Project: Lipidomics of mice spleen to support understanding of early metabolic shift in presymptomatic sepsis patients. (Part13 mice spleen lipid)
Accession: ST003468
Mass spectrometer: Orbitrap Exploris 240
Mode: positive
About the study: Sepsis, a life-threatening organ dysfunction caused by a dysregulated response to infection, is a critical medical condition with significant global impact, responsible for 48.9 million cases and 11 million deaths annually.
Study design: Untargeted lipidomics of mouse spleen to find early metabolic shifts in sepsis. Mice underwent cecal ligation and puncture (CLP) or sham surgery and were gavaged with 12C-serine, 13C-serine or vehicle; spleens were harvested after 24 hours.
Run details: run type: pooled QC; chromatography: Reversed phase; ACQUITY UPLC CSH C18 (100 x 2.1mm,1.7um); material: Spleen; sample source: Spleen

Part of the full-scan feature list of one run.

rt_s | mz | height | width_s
484 | 932.215 | 2.9e6 | 6
484 | 415.037 | 2.1e6 | 10
484 | 231.442 | 1.6e6 | 5
485 | 445.120 | 6.4e6 | 6
485 | 225.043 | 5.6e6 | 8
485 | 655.122 | 3.4e6 | 8
485 | 926.078 | 2.9e6 | 8
485 | 231.571 | 2.9e6 | 9
485 | 958.298 | 2.8e6 | 10
485 | 519.139 | 2.6e6 | 7
485 | 281.051 | 2.5e6 | 9
485 | 747.170 | 2.3e6 | 4
485 | 817.214 | 6.9e6 | 8
485 | 360.029 | 5.1e6 | 8
485 | 939.288 | 3.6e6 | 8
485 | 286.009 | 2.2e6 | 6
485 | 283.030 | 1.8e6 | 11
485 | 906.315 | 1.8e6 | 8
485 | 447.118 | 1.6e6 | 6
485 | 266.999 | 1.5e6 | 9
486 | 951.283 | 6.1e6 | 10
486 | 833.225 | 5.2e6 | 9
486 | 341.018 | 2.9e6 | 8
486 | 227.451 | 2.4e6 | 10
486 | 297.083 | 2.4e6 | 7
486 | 231.064 | 1.9e6 | 12
486 | 463.131 | 1.8e6 | 12
487 | 834.224 | 5.0e6 | 10
487 | 654.125 | 4.3e6 | 7
487 | 248.059 | 1.9e6 | 10
487 | 987.326 | 1.4e6 | 5
487 | 957.299 | 6.8e6 | 11
487 | 653.125 | 6.1e6 | 9
487 | 878.283 | 3.1e6 | 8
487 | 950.284 | 2.5e6 | 10
487 | 975.281 | 2.5e6 | 9
488 | 911.220 | 3.4e6 | 8
488 | 702.214 | 2.6e6 | 8
488 | 907.315 | 1.5e6 | 5
488 | 628.195 | 1.8e6 | 66
488 | 269.978 | 1.5e6 | 5
489 | 835.225 | 3.8e6 | 12
489 | 745.261 | 1.7e6 | 32
490 | 906.608 | 9.7e5 | 4
490 | 740.522 | 5.8e5 | 6
491 | 796.584 | 1.9e6 | 5
491 | 629.196 | 1.3e6 | 36
491 | 769.549 | 7.7e5 | 4
492 | 858.229 | 2.5e6 | 8
492 | 748.151 | 1.6e6 | 7
492 | 775.595 | 1.5e6 | 8
492 | 727.143 | 8.5e5 | 7
492 | 745.153 | 4.1e6 | 7
492 | 879.243 | 3.0e6 | 7
492 | 914.290 | 1.8e6 | 8
493 | 878.243 | 2.5e6 | 6
493 | 868.245 | 1.3e6 | 6
493 | 853.124 | 8.4e5 | 4
493 | 556.173 | 5.1e5 | 8
494 | 752.607 | 5.3e6 | 8
494 | 692.559 | 2.6e6 | 7
494 | 782.569 | 1.3e6 | 15
494 | 822.190 | 1.1e6 | 7
494 | 893.254 | 9.1e5 | 5
494 | 1000.271 | 7.5e5 | 7
494 | 793.556 | 7.2e5 | 8
494 | 1002.268 | 7.0e5 | 7
494 | 862.287 | 5.7e5 | 5
494 | 1222.199 | 3.6e6 | 9
494 | 913.291 | 3.5e6 | 10
494 | 1220.199 | 3.3e6 | 8
494 | 809.588 | 3.0e6 | 10
494 | 747.151 | 2.6e6 | 5
494 | 703.214 | 1.7e6 | 10
494 | 744.260 | 1.6e6 | 37
494 | 866.246 | 1.4e6 | 8
494 | 762.202 | 1.3e6 | 10
495 | 704.211 | 1.4e6 | 12
495 | 794.602 | 6.3e5 | 7
496 | 746.570 | 5.8e6 | 12
496 | 1001.271 | 5.9e5 | 9
496 | 1207.183 | 5.4e5 | 8
496 | 1221.200 | 3.3e6 | 10
496 | 783.572 | 7.7e5 | 12
497 | 1164.137 | 5.5e6 | 8
497 | 792.550 | 1.3e6 | 11
497 | 360.363 | 6.5e5 | 82
497 | 705.212 | 5.7e5 | 10
497 | 1209.181 | 5.0e5 | 7
498 | 1192.168 | 1.1e6 | 8
498 | 1076.284 | 5.5e5 | 10
498 | 990.214 | 5.5e5 | 13
498 | 738.505 | 5.4e5 | 6
498 | 1206.183 | 4.9e5 | 8
498 | 1105.171 | 4.7e6 | 9
498 | 797.162 | 1.3e6 | 9
498 | 806.567 | 8.8e5 | 10
498 | 788.555 | 5.4e5 | 7
498 | 1014.249 | 4.9e5 | 12
499 | 782.188 | 7.8e5 | 8
499 | 722.273 | 7.6e5 | 7
499 | 1134.198 | 5.9e5 | 8
499 | 300.145 | 5.3e5 | 79
500 | 783.187 | 7.2e5 | 9
500 | 804.265 | 5.3e6 | 7
500 | 1104.170 | 4.2e6 | 9
500 | 821.616 | 7.5e5 | 10
500 | 1132.201 | 5.9e5 | 8
501 | 770.510 | 1.9e6 | 8
501 | 986.220 | 1.7e6 | 16
501 | 1160.232 | 1.2e6 | 9
501 | 781.187 | 1.2e6 | 7
501 | 832.294 | 1.1e6 | 7
501 | 984.236 | 1.0e6 | 12
501 | 799.160 | 8.7e5 | 9
501 | 1133.203 | 7.0e5 | 10
501 | 669.155 | 6.2e5 | 9
502 | 1044.278 | 5.5e5 | 14
502 | 786.475 | 6.3e5 | 8
502 | 646.275 | 5.4e5 | 8
503 | 966.282 | 2.1e6 | 7
503 | 954.244 | 7.6e5 | 8
503 | 1043.279 | 5.1e5 | 26
503 | 728.266 | 1.0e6 | 7
504 | 943.227 | 6.4e5 | 12
505 | 968.260 | 2.7e6 | 9
505 | 917.152 | 6.0e5 | 8
505 | 916.196 | 6.0e5 | 7
505 | 804.226 | 1.1e6 | 6
505 | 860.617 | 8.2e5 | 10
505 | 955.244 | 6.3e5 | 9
505 | 1042.280 | 5.6e5 | 24
506 | 940.229 | 1.6e6 | 10
507 | 836.197 | 2.0e6 | 13
508 | 793.595 | 9.5e5 | 14
509 | 864.230 | 1.2e6 | 10
510 | 704.211 | 8.6e5 | 10
511 | 814.560 | 2.3e6 | 10
511 | 778.538 | 5.9e5 | 9
511 | 742.538 | 5.4e6 | 10
511 | 796.585 | 4.5e6 | 9
511 | 703.214 | 1.1e6 | 6
512 | 718.575 | 3.9e6 | 24
512 | 702.214 | 1.4e6 | 5
512 | 792.553 | 1.2e6 | 8
512 | 972.165 | 5.6e5 | 9
513 | 815.563 | 1.1e6 | 10
513 | 838.559 | 9.2e5 | 9
513 | 1028.224 | 7.1e5 | 7
514 | 774.543 | 7.0e6 | 13
514 | 1044.204 | 1.7e6 | 9
516 | 1062.216 | 8.9e5 | 19
517 | 596.169 | 3.8e6 | 8
518 | 1118.276 | 5.8e5 | 12
520 | 822.600 | 7.3e5 | 11
522 | 985.183 | 3.2e6 | 9
522 | 771.600 | 8.6e5 | 11
523 | 742.575 | 9.1e5 | 10
523 | 1010.216 | 5.1e6 | 10
523 | 996.201 | 3.0e6 | 9
523 | 975.083 | 1.3e6 | 9
524 | 982.185 | 7.0e6 | 8
524 | 986.178 | 1.7e6 | 7
524 | 938.247 | 1.2e6 | 12
524 | 882.261 | 1.0e6 | 12
524 | 790.572 | 7.5e5 | 11
524 | 891.233 | 5.7e5 | 10
525 | 1074.287 | 2.8e6 | 9
525 | 875.182 | 2.6e6 | 9
526 | 910.218 | 4.1e6 | 11
526 | 852.231 | 3.2e6 | 9
526 | 750.543 | 2.0e6 | 10
526 | 880.261 | 1.5e6 | 12
526 | 728.266 | 1.4e6 | 14
526 | 895.282 | 4.9e5 | 20
526 | 889.233 | 6.9e5 | 10
526 | 890.233 | 6.7e5 | 8
526 | 817.192 | 5.3e5 | 11
526 | 818.199 | 5.2e5 | 9
527 | 834.220 | 6.3e5 | 10
531 | 711.566 | 5.0e5 | 10
532 | 772.585 | 3.3e6 | 12
532 | 760.201 | 2.5e6 | 9
532 | 768.552 | 6.5e5 | 7
532 | 736.577 | 5.7e5 | 10
533 | 1149.306 | 1.7e6 | 9
533 | 743.174 | 5.1e5 | 7
534 | 1148.305 | 1.4e6 | 20
534 | 766.538 | 1.2e6 | 11
534 | 743.542 | 6.7e5 | 10
534 | 932.622 | 5.1e5 | 8
536 | 742.538 | 1.3e6 | 12
536 | 817.591 | 9.5e5 | 13
536 | 1125.101 | 6.4e5 | 11
536 | 1128.098 | 4.9e5 | 8
537 | 986.235 | 9.1e5 | 14
537 | 800.559 | 6.1e5 | 9
537 | 777.562 | 5.9e5 | 9
537 | 968.255 | 5.4e5 | 6
538 | 1146.217 | 2.1e6 | 10
538 | 1127.099 | 8.5e5 | 8
538 | 941.229 | 5.7e5 | 7
538 | 1239.156 | 5.1e5 | 8
539 | 1132.201 | 4.9e6 | 9
539 | 816.588 | 1.6e6 | 14
539 | 912.199 | 1.2e6 | 5
539 | 1130.185 | 5.7e5 | 7
540 | 797.616 | 1.8e6 | 16
540 | 1131.185 | 7.8e5 | 8
540 | 1087.144 | 5.9e5 | 10
540 | 830.462 | 5.1e5 | 8
541 | 768.494 | 5.6e5 | 10
542 | 1164.230 | 3.5e6 | 12
542 | 886.632 | 2.6e6 | 9
542 | 1448.048 | 1.2e6 | 7
542 | 798.600 | 9.0e5 | 18
542 | 746.509 | 2.8e6 | 10
542 | 762.476 | 1.0e6 | 10
542 | 371.240 | 5.2e5 | 13
542 | 822.630 | 4.9e5 | 10
543 | 832.584 | 1.3e6 | 8
544 | 766.574 | 9.1e5 | 12
545 | 954.154 | 9.6e5 | 12
545 | 753.586 | 9.1e5 | 8
545 | 909.227 | 2.7e6 | 9
545 | 968.296 | 2.5e6 | 8
545 | 801.162 | 2.2e6 | 9
545 | 1100.267 | 2.1e6 | 14
545 | 886.342 | 1.7e6 | 8
545 | 1075.293 | 1.5e6 | 10
545 | 947.179 | 1.2e6 | 8
545 | 931.202 | 9.2e5 | 8
545 | 1086.251 | 8.1e5 | 14
546 | 714.250 | 6.2e6 | 8
546 | 982.312 | 4.9e6 | 8
546 | 910.221 | 3.5e6 | 12
546 | 911.220 | 3.3e6 | 10
546 | 908.239 | 1.5e6 | 9
546 | 932.200 | 8.9e5 | 8
547 | 1072.235 | 4.0e6 | 5
547 | 1101.268 | 2.3e6 | 14
547 | 804.266 | 4.9e5 | 3
547 | 889.342 | 6.2e5 | 8
547 | 933.256 | 4.9e5 | 10
548 | 1049.201 | 2.3e6 | 14
548 | 913.219 | 1.5e6 | 9
548 | 856.584 | 1.4e6 | 10
549 | 1074.293 | 1.3e6 | 10
549 | 807.661 | 1.0e6 | 12
549 | 1060.237 | 4.9e5 | 17
550 | 1103.263 | 1.3e6 | 14
551 | 203.086 | 1.1e6 | 13
551 | 1458.087 | 8.7e5 | 7
551 | 792.553 | 8.3e5 | 11
551 | 655.213 | 8.0e5 | 20
551 | 769.554 | 7.2e5 | 11
551 | 754.541 | 2.5e6 | 9
551 | 745.558 | 1.5e6 | 8
551 | 386.762 | 7.9e5 | 8
551 | 808.662 | 6.4e5 | 11
552 | 788.038 | 9.7e5 | 7
552 | 819.524 | 8.1e5 | 12
552 | 1147.830 | 7.3e5 | 8
553 | 772.526 | 6.9e6 | 11
553 | 768.552 | 1.3e6 | 10
553 | 757.052 | 1.1e6 | 10
553 | 893.540 | 8.8e5 | 8
553 | 735.461 | 8.5e5 | 10
553 | 1480.122 | 6.4e5 | 6
553 | 961.528 | 6.2e5 | 7
553 | 1484.104 | 2.2e6 | 8
553 | 746.060 | 1.9e6 | 5
553 | 753.548 | 1.6e6 | 10
553 | 654.210 | 1.3e6 | 8
553 | 824.543 | 1.0e6 | 12
553 | 1112.338 | 7.8e5 | 6
553 | 1479.621 | 7.5e5 | 7
553 | 1490.114 | 7.4e5 | 7
553 | 1146.328 | 7.2e5 | 8
553 | 1120.321 | 6.8e5 | 7
553 | 203.081 | 5.4e5 | 12
553 | 761.532 | 5.3e5 | 6
553 | 1123.333 | 5.0e5 | 7
553 | 793.625 | 4.9e5 | 10
554 | 758.559 | 3.8e6 | 10
554 | 860.616 | 1.9e6 | 10
554 | 746.563 | 7.1e5 | 7
554 | 762.544 | 5.0e5 | 11
554 | 918.523 | 6.8e5 | 12
554 | 656.208 | 5.0e5 | 8
555 | 703.214 | 1.2e6 | 83
555 | 838.625 | 1.1e6 | 13
555 | 1487.113 | 5.0e5 | 9
556 | 820.621 | 3.6e6 | 23
556 | 818.524 | 1.8e6 | 12
556 | 792.588 | 7.7e5 | 9
556 | 886.512 | 7.1e5 | 14
556 | 825.544 | 6.9e5 | 10
556 | 841.527 | 6.6e5 | 11
556 | 840.575 | 5.5e6 | 10
556 | 890.530 | 6.5e5 | 12
557 | 594.244 | 7.3e6 | 9
558 | 837.618 | 3.4e6 | 17
558 | 490.425 | 5.5e5 | 8
558 | 950.248 | 1.1e6 | 7
559 | 922.215 | 5.7e5 | 9
560 | 1195.823 | 9.1e5 | 10
561 | 1215.747 | 8.0e5 | 8
562 | 821.206 | 1.1e6 | 9
563 | 1194.818 | 1.3e6 | 9
565 | 953.304 | 6.9e5 | 17
566 | 760.238 | 3.6e6 | 12
566 | 776.559 | 1.7e6 | 16
566 | 862.633 | 9.4e5 | 11
566 | 967.319 | 5.0e5 | 15
567 | 890.281 | 1.1e6 | 8
568 | 726.543 | 2.3e6 | 11
568 | 891.283 | 1.0e6 | 8
568 | 1148.214 | 7.0e5 | 14
568 | 1146.217 | 5.0e5 | 10
568 | 835.221 | 6.7e6 | 8
569 | 1133.202 | 1.5e6 | 12
569 | 1150.302 | 6.9e5 | 10
570 | 700.528 | 3.4e6 | 9
570 | 798.542 | 2.6e6 | 10
570 | 1160.233 | 2.5e6 | 8
570 | 706.574 | 1.4e6 | 7
570 | 780.062 | 5.4e5 | 8
570 | 984.238 | 1.6e6 | 18
570 | 844.536 | 1.3e6 | 12
570 | 1132.201 | 1.3e6 | 12
570 | 757.622 | 8.6e5 | 11
570 | 912.528 | 7.6e5 | 4
570 | 1148.304 | 5.6e5 | 14
571 | 985.238 | 1.6e6 | 16
571 | 1149.307 | 8.0e5 | 6
571 | 864.319 | 7.4e5 | 10
571 | 1076.285 | 1.8e6 | 8
571 | 1074.287 | 1.4e6 | 12
571 | 445.120 | 1.1e6 | 10
571 | 833.673 | 9.9e5 | 12
571 | 225.043 | 8.6e5 | 7
571 | 850.555 | 8.1e5 | 14
571 | 281.051 | 8.1e5 | 11
571 | 1151.300 | 6.3e5 | 5
572 | 876.341 | 4.6e6 | 11
572 | 864.266 | 4.4e6 | 10
572 | 893.212 | 3.7e6 | 14
572 | 299.062 | 3.3e6 | 9
572 | 819.199 | 3.2e6 | 9
572 | 839.210 | 2.1e6 | 11
572 | 759.223 | 7.5e5 | 10
572 | 399.770 | 6.4e5 | 12
572 | 1064.212 | 6.0e5 | 13
573 | 860.329 | 5.6e6 | 10
573 | 819.178 | 4.4e6 | 9
573 | 802.163 | 3.4e6 | 12
573 | 359.028 | 2.4e6 | 10
573 | 355.070 | 2.2e6 | 10
573 | 819.150 | 1.1e6 | 9
573 | 360.029 | 9.7e5 | 8
573 | 308.026 | 7.0e5 | 6
573 | 806.161 | 5.5e5 | 6
573 | 361.025 | 5.0e5 | 8
573 | 344.976 | 4.9e5 | 6
573 | 865.268 | 3.9e6 | 8
573 | 203.086 | 2.1e6 | 10
573 | 744.195 | 1.8e6 | 9
573 | 783.067 | 6.9e5 | 6
573 | 204.823 | 6.3e5 | 11
573 | 430.089 | 5.7e5 | 8
573 | 301.058 | 5.5e5 | 9
574 | 503.107 | 1.5e6 | 7
574 | 909.232 | 1.4e6 | 12
574 | 832.294 | 1.3e6 | 8
574 | 908.240 | 1.0e6 | 12
574 | 268.978 | 9.1e5 | 10
574 | 934.202 | 8.2e5 | 13
574 | 803.255 | 8.0e5 | 10
574 | 758.222 | 6.5e5 | 10
574 | 844.294 | 6.5e5 | 10
574 | 204.567 | 6.4e5 | 13
574 | 341.018 | 5.3e5 | 8
575 | 741.195 | 7.1e6 | 8
575 | 891.212 | 5.3e6 | 13
575 | 819.382 | 3.8e6 | 9
575 | 877.341 | 2.6e6 | 9
575 | 803.162 | 2.5e6 | 12
575 | 859.306 | 1.4e6 | 12
575 | 204.573 | 1.1e6 | 8
575 | 415.037 | 9.9e5 | 8
575 | 356.070 | 7.1e5 | 8
575 | 205.072 | 6.4e5 | 8
575 | 730.540 | 6.3e5 | 7
575 | 446.121 | 5.3e5 | 10
575 | 983.312 | 7.2e6 | 12
575 | 982.312 | 7.1e6 | 12
575 | 874.342 | 7.0e6 | 10
575 | 969.298 | 3.0e6 | 11
575 | 932.201 | 1.9e6 | 10
